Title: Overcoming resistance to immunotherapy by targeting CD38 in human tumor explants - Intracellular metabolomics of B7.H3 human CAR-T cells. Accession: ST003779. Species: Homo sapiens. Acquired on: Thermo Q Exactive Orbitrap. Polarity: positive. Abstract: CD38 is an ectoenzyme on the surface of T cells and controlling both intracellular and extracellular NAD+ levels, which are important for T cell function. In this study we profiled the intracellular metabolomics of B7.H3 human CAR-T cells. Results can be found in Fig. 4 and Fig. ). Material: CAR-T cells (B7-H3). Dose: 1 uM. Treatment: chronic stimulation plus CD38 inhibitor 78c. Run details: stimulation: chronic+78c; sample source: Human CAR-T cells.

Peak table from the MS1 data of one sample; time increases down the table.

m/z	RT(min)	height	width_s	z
277.200	1.86	3.3e5	10	-
297.134	1.86	3.0e5	19	-
293.197	1.86	2.9e5	7	-
376.176	1.86	2.9e5	10	-
193.159	1.86	2.8e5	17	-
211.169	1.86	2.7e5	20	-
249.185	1.86	2.6e5	16	-
233.175	1.86	2.5e5	10	-
190.050	1.86	2.3e5	24	-
253.180	1.86	2.3e5	6	-
239.128	1.88	1.3e6	10	-
369.352	1.88	7.4e5	31	1
364.150	1.88	7.1e5	10	-
309.227	1.88	5.2e5	9	-
235.154	1.88	4.5e5	9	-
101.060	1.88	4.5e5	12	-
191.164	1.88	4.4e5	9	-
269.211	1.88	3.7e5	16	-
261.110	1.88	3.3e5	10	-
320.170	1.88	3.1e5	12	-
522.357	1.88	3.0e5	15	-
254.175	1.88	2.3e5	20	-
167.107	1.90	3.6e5	13	-
267.171	1.90	2.8e5	16	-
149.067	1.90	2.8e5	15	-
199.133	1.90	2.3e5	8	-
192.139	1.92	2.1e6	10	-
224.056	1.92	4.8e5	13	-
221.138	1.92	4.3e5	9	-
269.138	1.92	3.4e5	12	-
367.132	1.92	2.6e5	7	-
175.148	1.92	2.4e5	8	-
390.072	1.94	1.4e6	9	-
113.060	1.94	8.6e5	9	-
188.128	1.94	3.5e5	9	-
105.111	1.94	3.5e5	49	-
362.135	1.94	3.0e5	8	-
414.185	1.96	1.3e6	16	-
296.132	1.96	1.0e6	12	-
163.133	1.96	8.1e5	10	-
217.107	1.96	7.3e5	10	-
403.125	1.96	6.5e5	23	-
207.159	1.96	5.0e5	7	-
219.123	1.96	4.0e5	6	-
255.159	1.96	3.5e5	10	-
153.091	1.96	3.2e5	12	-
236.150	1.96	3.0e5	9	-
233.079	1.98	2.2e6	8	-
249.160	1.98	1.0e6	10	1
315.145	1.98	6.3e5	23	-
496.340	1.98	5.1e5	20	-
256.127	1.98	4.7e5	8	-
371.327	1.98	3.7e5	15	-
387.130	1.98	3.6e5	9	-
302.306	1.98	3.6e5	16	-
123.081	1.98	3.3e5	23	-
520.334	1.98	3.2e5	9	-
200.165	1.98	3.2e5	24	-
253.144	1.98	3.2e5	12	-
250.178	1.98	2.9e5	15	-
210.149	2.00	2.2e6	10	1
336.155	2.00	1.2e6	10	1
380.164	2.00	1.1e6	8	-
220.133	2.00	1.0e6	9	-
239.175	2.00	1.0e6	16	-
170.093	2.00	7.5e5	9	-
202.119	2.00	7.2e5	8	-
117.066	2.00	7.1e5	10	-
145.097	2.00	6.7e5	6	-
117.055	2.00	5.9e5	8	-
159.113	2.00	5.3e5	9	-
476.307	2.00	5.1e5	13	-
273.167	2.00	4.5e5	8	-
327.146	2.00	4.1e5	7	-
324.166	2.00	4.0e5	7	-
159.065	2.00	3.4e5	7	-
307.188	2.00	3.4e5	30	-
153.114	2.00	3.4e5	8	-
189.114	2.00	3.0e5	7	-
129.066	2.00	2.9e5	17	-
189.069	2.00	2.6e5	6	-
284.170	2.00	2.5e5	7	-
360.119	2.00	2.4e5	16	-
115.076	2.00	2.4e5	16	-
164.107	2.00	2.3e5	7	-
103.087	2.02	1.7e6	5	-
373.062	2.02	1.4e6	7	-
114.037	2.02	1.3e6	8	-
438.170	2.02	1.3e6	8	1
352.133	2.02	9.2e5	8	-
331.140	2.02	7.3e5	19	-
209.092	2.02	5.0e5	23	-
242.175	2.02	2.7e5	12	-
123.117	2.02	2.5e5	15	-
103.075	2.02	2.4e5	6	-
223.181	2.02	2.3e5	8	-
280.129	2.04	1.0e6	10	-
432.280	2.04	8.7e5	9	-
167.093	2.04	8.2e5	8	-
156.077	2.04	7.0e5	8	-
237.170	2.04	6.6e5	8	-
259.119	2.04	6.3e5	14	-
307.111	2.04	5.5e5	8	-
216.196	2.04	5.4e5	16	-
171.149	2.04	5.0e5	13	-
232.128	2.04	3.8e5	12	-
334.140	2.04	3.5e5	8	-
177.128	2.04	3.5e5	8	-
285.094	2.04	2.5e5	17	-
275.149	2.04	2.5e5	6	-
370.151	2.04	2.5e5	8	-
291.109	2.04	2.4e5	7	-
211.072	2.06	7.1e5	9	-
360.061	2.06	6.8e5	8	-
313.130	2.06	6.7e5	14	-
269.186	2.06	6.3e5	13	-
283.166	2.06	2.4e5	14	-
254.111	2.06	2.4e5	7	-
209.154	2.06	2.3e5	16	-
242.284	2.08	8.4e5	10	-
240.232	2.08	5.5e5	13	-
183.102	2.08	5.0e5	10	-
198.185	2.08	4.6e5	14	-
228.170	2.08	3.0e5	7	-
290.269	2.08	2.7e5	16	-
306.109	2.08	2.6e5	7	-
85.076	2.10	1.8e6	5	-
388.254	2.10	1.4e6	9	-
222.124	2.10	1.2e6	14	-
266.173	2.10	5.7e5	7	-
193.144	2.12	2.2e6	8	-
344.299	2.12	8.6e5	13	-
323.087	2.12	7.9e5	16	-
210.088	2.12	5.6e5	14	-
268.093	2.12	4.9e5	16	-
359.182	2.12	4.1e5	6	-
111.081	2.12	4.1e5	8	-
234.087	2.12	4.0e5	19	-
273.135	2.12	3.1e5	20	-
254.160	2.12	2.5e5	7	-
344.228	2.13	2.0e6	7	-
246.243	2.13	1.5e6	14	-
158.118	2.13	9.3e5	12	-
187.144	2.13	7.9e5	19	-
196.061	2.13	6.7e5	8	-
215.125	2.13	6.5e5	6	-
210.170	2.13	5.1e5	5	-
353.146	2.13	4.8e5	7	-
327.201	2.13	4.4e5	5	-
312.145	2.13	4.1e5	9	-
152.107	2.13	4.0e5	28	-
117.091	2.13	3.7e5	7	-
270.085	2.13	3.5e5	5	-
223.154	2.13	3.2e5	5	-
229.157	2.13	3.0e5	6	-
252.134	2.13	2.8e5	8	-
207.124	2.15	2.2e6	9	-
135.102	2.15	1.9e6	6	-
250.131	2.15	1.3e6	8	-
176.082	2.15	1.1e6	16	-
156.139	2.15	1.1e6	10	-
218.093	2.15	9.0e5	8	-
142.123	2.15	7.2e5	21	-
255.050	2.15	6.1e5	6	-
315.264	2.15	5.8e5	7	-
165.102	2.15	4.9e5	12	-
361.151	2.15	4.1e5	26	-
262.119	2.15	2.4e5	7	-
300.202	2.17	1.9e6	7	-
233.124	2.17	1.8e6	7	-
421.136	2.17	1.7e6	7	-
340.176	2.17	1.6e6	7	-
278.114	2.17	1.6e6	8	-
181.061	2.17	1.4e6	7	-
283.175	2.17	1.3e6	6	-
155.118	2.17	1.1e6	8	-
251.103	2.17	9.5e5	16	-
212.165	2.17	9.1e5	7	-
261.135	2.17	8.1e5	7	-
255.106	2.17	7.3e5	7	-
303.145	2.17	6.8e5	12	-
161.092	2.17	6.0e5	7	-
310.249	2.17	5.9e5	7	-
400.244	2.17	5.3e5	9	-
237.160	2.17	4.5e5	10	-
246.088	2.17	4.0e5	15	-
253.082	2.17	3.6e5	12	-
362.135	2.17	3.4e5	5	-
264.098	2.17	3.4e5	31	-
225.160	2.17	3.4e5	17	-
265.155	2.17	3.2e5	7	-
140.107	2.17	2.9e5	22	-
256.176	2.19	2.1e6	6	-
296.124	2.19	2.1e6	12	-
338.098	2.19	2.0e6	6	-
151.087	2.19	1.9e6	12	-
299.149	2.19	1.4e6	6	-
279.098	2.19	1.4e6	51	-
294.109	2.19	1.4e6	12	-
269.113	2.19	1.3e6	21	-
